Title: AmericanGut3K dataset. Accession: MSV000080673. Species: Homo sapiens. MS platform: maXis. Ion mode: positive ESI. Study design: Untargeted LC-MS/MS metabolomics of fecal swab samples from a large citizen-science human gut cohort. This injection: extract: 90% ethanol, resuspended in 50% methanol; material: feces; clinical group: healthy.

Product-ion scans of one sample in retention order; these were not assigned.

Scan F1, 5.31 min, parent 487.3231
133.0916:0.073 151.1036:0.056 176.1285:0.063 221.0261:0.061 229.1541:0.063 235.1158:0.063 247.1569:0.059 312.2573:0.063 335.1767:0.059 410.1014:0.058 419.1845:0.061 421.1383:0.124 424.1611:0.086 437.1873:0.107 442.2023:0.117 444.1421:0.105 444.1785:0.068 487.3225:1.000

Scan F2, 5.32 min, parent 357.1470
93.0681:0.067 97.1019:0.072 150.1323:0.094 161.1379:0.147 172.0151:0.067 175.1468:0.089 197.1235:0.075 199.1141:0.083 203.1419:0.078 204.0909:0.111 223.1501:0.083 233.0649:0.111 235.1958:0.058 315.1760:0.131 331.0875:0.097 332.1963:0.183 339.2220:0.069 357.1505:1.000

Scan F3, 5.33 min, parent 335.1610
97.1021:0.071 157.0836:0.055 172.1704:0.047 183.1397:0.041 195.0554:0.059 197.0304:0.049 246.1409:0.075 257.1680:0.045 257.2159:0.045 277.1802:0.055 288.0666:0.049 305.1195:0.041 317.1960:0.118 318.1006:0.039 330.7828:0.049 332.8414:0.047 333.1072:0.045 335.1582:1.000

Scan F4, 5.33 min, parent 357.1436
115.9568:0.071 129.0752:0.084 143.1055:0.073 155.1029:0.061 165.1680:0.066 235.1345:0.058 237.1023:0.066 239.1463:0.063 241.1849:0.076 275.2078:0.066 293.2479:0.066 309.8470:0.086 315.1905:0.071 332.1768:0.071 333.1828:0.129 334.2036:0.104 339.1656:0.116 357.1465:1.000

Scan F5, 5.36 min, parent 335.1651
81.0728:0.064 87.0424:0.061 115.0569:0.048 123.1150:0.130 151.0831:0.071 175.1327:0.050 178.0748:0.057 181.1234:0.061 197.1930:0.043 209.1038:0.086 245.2274:0.052 254.2027:0.041 257.2122:0.043 273.1147:0.053 291.0092:0.046 301.2088:0.050 305.0777:0.046 335.1602:1.000

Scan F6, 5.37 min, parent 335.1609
121.0955:0.041 123.1156:0.100 132.9625:0.038 147.1207:0.063 148.0734:0.047 149.0622:0.063 166.1287:0.052 175.1524:0.061 201.1402:0.041 211.0442:0.048 227.2015:0.036 231.1185:0.047 285.8882:0.045 319.2892:0.093 331.1271:0.038 333.0339:0.048 333.1987:0.073 335.1626:1.000

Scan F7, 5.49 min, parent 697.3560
89.0611:0.087 213.0890:0.084 223.0493:0.090 232.1311:0.090 277.1092:0.084 335.1174:0.087 335.1697:0.197 349.1739:0.159 353.1807:0.115 357.1514:0.164 371.1641:1.000 372.1705:0.519 417.3029:0.097 443.2559:0.113 445.2281:0.087 591.9902:0.095 694.0452:0.090 695.3568:0.102

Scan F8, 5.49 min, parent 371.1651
87.0440:0.081 121.0684:0.119 171.1457:0.075 177.0269:0.078 183.1720:0.081 189.1608:0.089 267.2055:0.072 277.0065:0.075 278.0111:0.089 309.2029:0.078 323.2335:0.083 326.0201:0.117 333.1855:0.078 337.1825:0.081 345.2147:0.078 369.1829:0.072 369.2194:0.081 371.1640:1.000

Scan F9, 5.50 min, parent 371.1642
121.0622:0.049 133.0873:0.070 137.0090:0.070 156.0744:0.049 172.0152:0.064 175.1452:0.061 177.0136:0.080 227.1414:0.051 249.1745:0.049 251.1826:0.051 277.0918:0.057 304.1187:0.051 338.7181:0.074 347.2114:0.055 348.0002:0.086 354.1441:0.080 369.2621:0.076 371.1632:1.000

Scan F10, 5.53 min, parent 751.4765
94.0715:0.084 133.0876:0.168 201.1134:0.125 224.9994:0.084 263.1478:0.086 326.0926:0.099 419.1796:0.104 438.1837:0.084 535.1801:0.094 567.8214:0.125 578.8487:0.094 595.8463:0.107 679.4606:0.496 739.1391:0.084 742.9317:0.092 748.4239:0.104 749.3448:0.084 751.4765:1.000

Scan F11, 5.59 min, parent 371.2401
89.0595:0.052 95.0878:0.064 111.0450:0.054 114.0866:0.046 121.1025:0.062 123.1159:0.062 135.0253:0.039 196.1261:0.046 226.8606:0.046 231.1248:0.042 293.2092:0.064 308.9957:0.046 330.1973:0.047 346.2124:0.044 347.2138:0.035 355.9239:0.035 369.2160:0.057 371.2437:1.000

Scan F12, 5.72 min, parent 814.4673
120.9769:0.129 241.1595:0.150 265.1706:0.144 320.1910:0.126 325.2747:0.171 390.0740:0.117 401.1701:0.123 402.1793:0.129 419.1721:0.126 433.2361:0.171 445.2264:0.308 480.2902:0.120 488.2798:1.000 489.2757:0.407 571.2871:0.135 637.3609:0.129 810.4604:0.123 811.3720:0.150

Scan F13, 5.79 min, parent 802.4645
131.0710:0.107 133.0791:0.060 145.9967:0.068 188.0983:0.057 195.0026:0.074 313.2726:0.108 353.2659:0.057 371.1688:0.065 415.1855:0.066 433.2317:0.612 435.2415:0.070 476.2744:1.000 477.2224:0.061 477.2800:0.343 609.2363:0.094 792.9259:0.060 799.4102:0.066 799.5212:0.077

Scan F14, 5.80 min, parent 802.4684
81.0363:0.072 95.0895:0.076 131.0672:0.100 185.1325:0.069 268.9808:0.069 273.1768:0.065 307.1575:0.093 313.2723:0.125 415.2108:0.139 433.1859:0.097 433.2342:0.471 454.2976:0.076 476.2733:1.000 477.2787:0.130 478.2710:0.130 737.5052:0.091 770.2819:0.067 797.6208:0.083

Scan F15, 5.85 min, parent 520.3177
133.1006:0.718 147.1181:0.499 149.1344:0.182 177.1139:0.243 184.0713:0.238 203.1793:1.000 204.1820:0.214 261.2238:0.214 263.1978:0.317 323.2152:0.405 383.2412:0.466 384.2505:0.240 439.2577:0.182 441.2865:0.164 443.2661:0.786 444.2717:0.334 449.1657:0.164 520.3207:0.892

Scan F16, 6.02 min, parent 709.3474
95.0493:0.065 143.0847:0.081 159.0841:0.063 173.1296:0.062 177.1101:0.117 219.1342:0.074 330.9397:0.062 409.2422:0.078 509.5051:0.062 529.2787:0.117 589.3054:0.112 590.3187:0.073 591.3513:0.081 649.3142:0.092 651.3598:0.066 706.4122:0.098 707.3511:0.069 709.3397:1.000

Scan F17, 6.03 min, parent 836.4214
89.0576:0.605 133.0969:0.411 169.1025:0.686 199.1468:0.444 223.1489:0.492 279.2115:1.000 280.2179:0.500 339.2399:0.952 399.2591:0.573 539.2731:0.395 601.3065:0.532 661.3153:0.726 721.3463:0.564 737.4860:0.436 759.3879:0.968 781.3633:0.863 833.4706:0.468 836.4243:0.823

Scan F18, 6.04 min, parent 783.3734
89.0611:0.420 133.0871:0.434 171.1152:0.149 481.2987:0.263 521.2178:0.117 541.3268:0.120 603.3178:0.123 663.3546:0.143 701.3950:0.143 721.3820:0.280 723.3643:0.154 779.3883:0.329 780.3842:0.209 780.4396:0.129 780.4888:0.123 781.3997:0.660 781.5306:0.129 783.3832:1.000

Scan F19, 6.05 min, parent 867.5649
89.0553:0.101 131.0877:0.094 169.1024:0.080 187.1455:0.082 385.1767:0.204 397.2360:0.092 458.3579:0.082 479.2483:0.101 566.3073:0.085 690.4303:0.085 692.8339:0.085 795.5403:0.310 809.4425:0.089 832.8760:0.101 842.4147:0.096 865.4299:0.167 865.5402:0.124 867.5662:1.000

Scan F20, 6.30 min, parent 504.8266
80.0555:0.246 85.1002:0.446 89.0607:0.993 121.0643:0.508 127.1467:0.338 133.0867:0.821 165.0959:0.446 177.1143:1.000 227.1969:0.294 247.2059:0.408 254.1433:0.261 291.2315:0.349 407.2032:0.272 433.2426:0.660 433.7420:0.290 496.3151:0.237 496.8160:0.333 504.8315:0.274

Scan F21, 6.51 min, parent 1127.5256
196.1244:0.055 209.1333:0.069 767.3926:0.065 827.4103:0.073 887.4453:0.074 888.4444:0.055 947.4689:0.097 948.4543:0.068 949.4707:0.068 1006.4991:0.061 1007.4813:0.084 1008.4771:0.129 1067.5074:0.202 1068.5090:0.097 1123.5338:0.063 1124.5345:0.073 1125.5645:0.193 1127.5244:1.000

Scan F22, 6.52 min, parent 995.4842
131.0884:0.075 135.1129:0.080 191.1003:0.065 195.1155:0.084 463.2682:0.079 515.3151:0.099 575.3415:0.070 594.3491:0.069 637.3580:0.102 755.3872:0.174 815.4199:0.095 875.4351:0.149 876.4302:0.082 935.4556:0.151 937.4724:0.132 937.5331:0.109 993.5468:0.080 995.4914:1.000

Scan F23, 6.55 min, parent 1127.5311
195.1139:0.051 386.2969:0.062 445.3241:0.050 645.3737:0.069 707.3733:0.078 765.4206:0.069 828.4103:0.051 887.4434:0.059 887.4750:0.050 947.4918:0.107 1008.4854:0.102 1067.5134:0.089 1068.5168:0.069 1069.4919:0.050 1083.5341:0.050 1123.5747:0.085 1125.5509:0.374 1127.5282:1.000

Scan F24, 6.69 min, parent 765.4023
131.0775:0.065 133.0871:0.112 152.1188:0.084 177.1148:0.094 221.1424:0.111 285.2626:0.071 465.2962:0.095 525.3192:0.097 585.3469:0.099 645.3531:0.125 705.3844:0.143 706.3781:0.143 761.5155:0.066 761.9699:0.068 762.5185:0.081 762.9620:0.065 763.4656:0.089 765.3998:1.000

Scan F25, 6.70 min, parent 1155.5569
131.0892:0.054 159.1202:0.068 177.1109:0.057 183.1207:0.075 853.4724:0.054 854.4653:0.054 855.4536:0.055 915.4799:0.058 975.5021:0.087 1033.5503:0.059 1035.5132:0.140 1052.5170:0.069 1093.5547:0.086 1095.5281:0.188 1151.4904:0.075 1151.5531:0.091 1153.5723:0.389 1155.5636:1.000

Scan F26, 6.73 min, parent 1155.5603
615.3688:0.059 735.4221:0.069 793.4525:0.056 855.4532:0.084 913.5266:0.039 975.4910:0.043 976.4995:0.040 1033.5365:0.053 1035.5221:0.072 1036.5262:0.045 1093.5510:0.094 1095.5312:0.104 1096.5470:0.047 1151.5830:0.056 1152.5824:0.043 1152.6318:0.056 1153.5750:0.425 1155.5582:1.000

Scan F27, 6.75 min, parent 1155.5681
171.1148:0.050 195.1161:0.059 248.1542:0.048 673.4129:0.051 675.3928:0.050 735.4084:0.059 795.4319:0.067 855.4544:0.074 916.4769:0.068 975.4913:0.099 1034.5448:0.048 1035.5105:0.154 1036.5217:0.081 1093.5568:0.096 1095.5391:0.144 1096.5281:0.085 1153.5916:0.349 1155.5566:1.000

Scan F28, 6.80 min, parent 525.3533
87.0431:0.038 117.0924:0.097 133.0839:0.055 155.1040:0.072 179.1795:0.044 231.2219:0.053 273.7948:0.035 307.1806:0.040 327.1949:0.047 370.8626:0.042 395.6957:0.050 438.7777:0.039 521.2285:0.047 522.3505:0.040 523.2640:0.048 523.3179:0.079 523.8004:0.038 525.3516:1.000

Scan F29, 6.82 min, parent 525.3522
117.0884:0.124 177.1131:0.061 186.1217:0.048 187.1357:0.043 215.1460:0.072 244.1697:0.086 327.1970:0.058 399.1566:0.048 409.2263:0.048 438.2189:0.070 461.8925:0.045 463.3014:0.048 466.3371:0.047 514.3497:0.042 522.3186:0.063 522.8644:0.042 523.3265:0.085 525.3505:1.000

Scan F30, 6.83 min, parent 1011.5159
325.1751:0.053 531.3463:0.055 651.3965:0.087 711.4218:0.090 770.4668:0.056 771.4293:0.154 831.4500:0.070 831.4808:0.083 889.5120:0.055 891.5076:0.063 893.4799:0.063 949.5145:0.054 951.4839:0.092 952.4948:0.072 1007.5751:0.108 1008.5240:0.100 1009.5397:0.464 1011.5213:1.000

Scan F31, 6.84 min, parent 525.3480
81.0345:0.040 85.1020:0.037 133.0822:0.050 157.1013:0.041 175.1311:0.102 175.1534:0.044 177.1187:0.057 178.1141:0.066 215.1397:0.060 239.1513:0.041 273.1834:0.077 297.7350:0.041 355.8524:0.051 429.1527:0.046 514.3593:0.064 522.3174:0.055 523.3202:0.060 525.3525:1.000

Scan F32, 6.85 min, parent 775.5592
81.0710:0.043 87.0460:0.043 89.0593:0.087 91.0573:0.043 117.0904:0.047 133.0874:0.135 155.0835:0.038 177.1089:0.052 188.1087:0.038 221.1384:0.036 255.2318:1.000 256.2349:0.200 341.2799:0.043 412.2426:0.044 696.7092:0.045 772.1805:0.038 772.5051:0.041 775.5526:0.151

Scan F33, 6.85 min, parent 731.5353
89.0605:0.040 121.0998:0.043 129.0721:0.031 131.0838:0.032 133.0870:0.070 159.1179:0.059 255.2314:1.000 256.2365:0.142 311.2723:0.061 371.3011:0.037 609.4087:0.042 611.3917:0.032 612.3785:0.039 671.3996:0.043 713.5035:0.078 728.3785:0.028 729.5112:0.035 731.5316:0.162

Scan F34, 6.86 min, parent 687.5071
89.0638:0.033 133.0867:0.076 171.1115:0.027 177.1121:0.033 255.1733:0.033 255.2311:1.000 256.2354:0.274 257.2370:0.033 299.2650:0.036 613.3678:0.030 669.4797:0.116 669.8780:0.027 670.4528:0.036 671.4899:0.027 684.4927:0.048 685.4200:0.029 685.4797:0.033 687.5043:0.169

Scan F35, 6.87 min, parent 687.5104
87.0442:0.032 89.0600:0.056 95.0897:0.024 133.0875:0.085 177.1128:0.060 185.0895:0.021 255.2327:1.000 256.2353:0.208 257.2383:0.033 445.3405:0.031 463.2504:0.021 669.4707:0.038 669.4902:0.040 670.4846:0.037 685.4921:0.020 687.5084:0.136

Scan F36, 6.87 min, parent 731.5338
89.0599:0.065 133.0880:0.052 144.0756:0.038 155.1033:0.037 159.1145:0.041 171.1161:0.043 177.1121:0.057 215.1806:0.046 255.2323:1.000 256.2313:0.202 283.2464:0.046 311.2701:0.056 312.2818:0.044 431.3238:0.047 491.3390:0.037 671.4164:0.074 713.5082:0.069 731.5393:0.231

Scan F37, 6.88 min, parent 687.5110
89.0602:0.056 90.0634:0.022 107.0689:0.021 133.0847:0.137 221.1405:0.040 255.2321:1.000 256.2364:0.226 463.2555:0.020 669.4836:0.143 670.4889:0.039 685.4235:0.030 687.5102:0.324

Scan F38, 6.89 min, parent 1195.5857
159.0682:0.063 170.1114:0.045 183.1180:0.041 416.2063:0.041 716.4257:0.048 776.4225:0.044 809.9866:0.041 822.4335:0.046 832.4919:0.044 895.4766:0.056 981.9661:0.046 1015.5256:0.109 1016.5396:0.049 1075.5414:0.086 1135.5729:0.078 1138.5619:0.072 1193.5881:0.049 1195.5929:1.000

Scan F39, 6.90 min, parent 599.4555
89.0597:0.039 133.0874:0.046 144.0742:0.021 149.1324:0.021 177.1151:0.027 255.2315:1.000 256.2367:0.210 581.4277:0.118 582.4305:0.049 599.4606:0.077

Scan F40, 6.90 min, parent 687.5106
89.0603:0.101 131.0846:0.027 133.0871:0.092 134.0933:0.026 177.1151:0.027 185.1352:0.044 255.2319:1.000 256.2393:0.167 257.2373:0.030 291.2325:0.034 373.3032:0.030 377.2407:0.024 387.2601:0.031 499.8036:0.024 617.8517:0.026 669.4682:0.062 684.3193:0.027 687.5156:0.112

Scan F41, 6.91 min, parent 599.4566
89.0594:0.039 133.0856:0.039 177.1125:0.024 255.2316:1.000 256.2372:0.182 581.4254:0.196 582.4250:0.061 596.8980:0.020 599.4548:0.121

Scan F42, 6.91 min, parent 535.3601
91.0541:0.038 107.0828:0.045 115.0760:0.037 120.9674:0.043 131.0680:0.059 144.0802:0.057 178.1727:0.042 201.1675:0.037 255.1835:0.042 255.2352:0.983 256.2397:0.105 287.1860:0.049 317.2535:0.043 343.3369:0.037 475.3033:0.119 533.3904:0.067 533.4702:0.040 535.3615:1.000

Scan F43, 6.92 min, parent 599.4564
89.0592:0.028 133.0871:0.081 159.1130:0.020 177.1101:0.048 255.2325:1.000 256.2354:0.183 333.2151:0.038 375.1974:0.021 581.4269:0.196 582.4275:0.048 583.4373:0.029 597.2913:0.021 599.4520:0.135

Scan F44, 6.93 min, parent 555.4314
89.0583:0.054 135.1172:0.031 175.1532:0.022 255.2325:1.000 256.2380:0.136 433.3012:0.024 493.3162:0.027 537.4013:0.141 538.4041:0.069 553.2758:0.022 553.3365:0.119 555.4345:0.045

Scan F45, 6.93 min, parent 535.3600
133.0861:0.038 142.9377:0.030 172.1248:0.029 182.0163:0.032 245.0712:0.031 247.2076:0.033 255.2319:1.000 256.2363:0.112 345.1902:0.031 356.2108:0.033 375.2279:0.035 387.3467:0.035 475.3150:0.034 492.2490:0.031 515.0392:0.031 532.3962:0.032 533.3843:0.036 535.3622:0.612

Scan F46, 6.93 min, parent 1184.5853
199.1474:0.111 277.1523:0.127 643.4164:0.128 703.4238:0.118 943.5120:0.244 1003.5284:0.142 1061.5533:0.091 1063.5616:0.141 1064.5436:0.121 1121.5811:0.156 1122.5610:0.107 1122.6023:0.135 1123.5551:0.329 1124.5702:0.141 1125.5580:0.109 1181.6068:0.745 1182.6055:0.423 1184.5919:1.000

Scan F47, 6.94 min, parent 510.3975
89.0617:0.060 109.1028:0.053 142.0275:0.511 142.9381:0.072 147.1188:0.047 161.1291:0.056 175.1454:0.053 247.2072:0.047 255.1961:0.070 255.2318:1.000 256.2360:0.255 369.3522:0.201 435.3065:0.042 474.3686:0.039 493.3799:0.111 507.2877:0.079 508.2888:0.045 510.3986:0.152

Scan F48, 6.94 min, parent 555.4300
95.0884:0.028 102.0703:0.038 131.0679:0.059 133.0858:0.032 144.9340:0.028 177.1643:0.029 235.2093:0.029 255.2315:1.000 256.2359:0.207 259.2111:0.030 319.2575:0.033 433.2901:0.043 493.3138:0.059 537.4026:0.107 538.4089:0.060 553.2599:0.029 553.3348:0.241 555.4276:0.110

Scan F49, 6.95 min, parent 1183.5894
197.1335:0.045 761.4650:0.042 823.4587:0.057 883.4957:0.046 943.5067:0.049 1002.5457:0.059 1003.5078:0.072 1063.5531:0.115 1065.5411:0.048 1122.5824:0.073 1123.5768:0.139 1124.5829:0.062 1125.5682:0.065 1179.5835:0.075 1179.9955:0.048 1180.6202:0.042 1181.6016:0.434 1183.5903:1.000

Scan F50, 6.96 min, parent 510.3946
109.1059:0.076 142.0258:0.574 142.9390:0.131 143.0312:0.068 147.1146:0.071 161.1307:0.110 255.2314:1.000 256.2339:0.106 257.2441:0.064 369.3498:0.315 370.3517:0.094 371.3646:0.061 449.2841:0.069 493.3259:0.075 493.3618:0.098 507.2921:0.215 507.3382:0.057 510.3982:0.208

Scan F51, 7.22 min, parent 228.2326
114.9774:0.111 228.2338:1.000

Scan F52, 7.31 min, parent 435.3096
98.9842:0.117 113.1267:0.121 117.0878:0.133 121.1024:0.117 123.1197:0.208 166.1727:0.112 182.1314:0.112 225.1043:0.104 240.9764:0.125 247.0269:0.117 249.1398:0.146 256.9284:0.104 317.2425:0.438 330.9217:0.137 351.1489:0.108 377.2684:0.717 378.2699:0.200 435.3076:1.000

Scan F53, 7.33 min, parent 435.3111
84.0892:0.183 99.1125:0.207 119.0863:0.207 120.9769:0.201 123.1134:0.293 197.0083:0.165 235.2570:0.219 285.2128:0.201 314.0381:0.256 356.2841:0.171 375.2816:0.189 377.2321:0.256 377.2647:0.744 378.2738:0.360 379.9480:0.189 386.7779:0.165 433.4965:0.165 435.3062:1.000

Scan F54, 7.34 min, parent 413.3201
83.0833:0.103 93.0710:0.090 99.1159:0.083 119.0875:0.065 123.1187:0.108 155.1448:0.060 162.0906:0.060 165.0922:0.060 169.1048:0.070 177.1629:0.063 181.0559:0.068 185.1321:0.098 191.1615:0.070 203.1716:0.060 254.1456:0.060 339.2646:0.063 411.3591:0.111 413.3237:1.000

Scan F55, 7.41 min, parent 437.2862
87.0439:0.018 145.1039:0.016 147.0838:0.026 163.1445:0.020 189.1592:0.026 197.0833:0.026 207.1190:0.020 227.1963:0.018 248.0074:0.020 283.2716:0.020 315.2610:0.027 319.2993:0.020 325.1109:0.018 377.2694:0.242 378.2661:0.043 389.3413:0.018 435.3057:0.078 437.2901:1.000

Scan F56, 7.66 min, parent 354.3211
75.0236:0.115 79.0222:0.070 82.0754:0.076 93.0368:0.103 99.0430:0.079 99.0600:0.103 117.0722:0.072 118.0776:0.079 147.0823:0.085 153.1652:0.083 251.2822:0.094 275.2737:0.124 298.2100:0.072 308.3358:0.074 313.2852:0.200 331.3031:1.000 332.3037:0.164 338.3474:0.079

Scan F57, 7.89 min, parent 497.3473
83.0844:0.167 87.0390:0.256 125.1352:0.178 129.0865:0.167 202.1225:0.167 206.1018:0.172 227.8550:0.200 265.2546:0.194 379.2469:0.178 406.3528:0.178 416.7372:0.205 436.3866:0.161 483.3050:0.161 494.3166:0.256 494.5587:0.511 495.2925:0.355 495.3316:0.200 495.5679:1.000

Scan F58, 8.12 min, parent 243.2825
85.1019:1.000 86.1050:0.127 99.1150:0.132 171.1225:0.127 202.8984:0.112 207.1351:0.162 226.1799:0.132

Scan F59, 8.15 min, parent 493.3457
83.0100:0.061 115.0560:0.074 124.0809:0.092 239.1417:0.074 267.1735:0.077 283.1869:0.074 283.2657:0.052 289.2242:0.074 371.3231:0.068 373.2990:0.055 374.2982:0.068 410.2898:0.068 431.3395:0.055 433.3214:0.123 471.1891:0.049 491.3284:0.064 491.3821:0.095 493.3473:1.000

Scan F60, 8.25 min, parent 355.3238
75.0243:0.093 76.0281:0.064 95.0170:0.102 113.0278:0.099 113.0816:0.067 117.0724:0.070 213.0986:0.108 218.8775:0.114 228.2206:0.087 231.2154:0.093 293.2714:0.076 310.3159:0.198 313.2927:0.099 329.2850:0.079 331.3043:1.000 332.3085:0.242 333.3047:0.102 349.3118:0.155
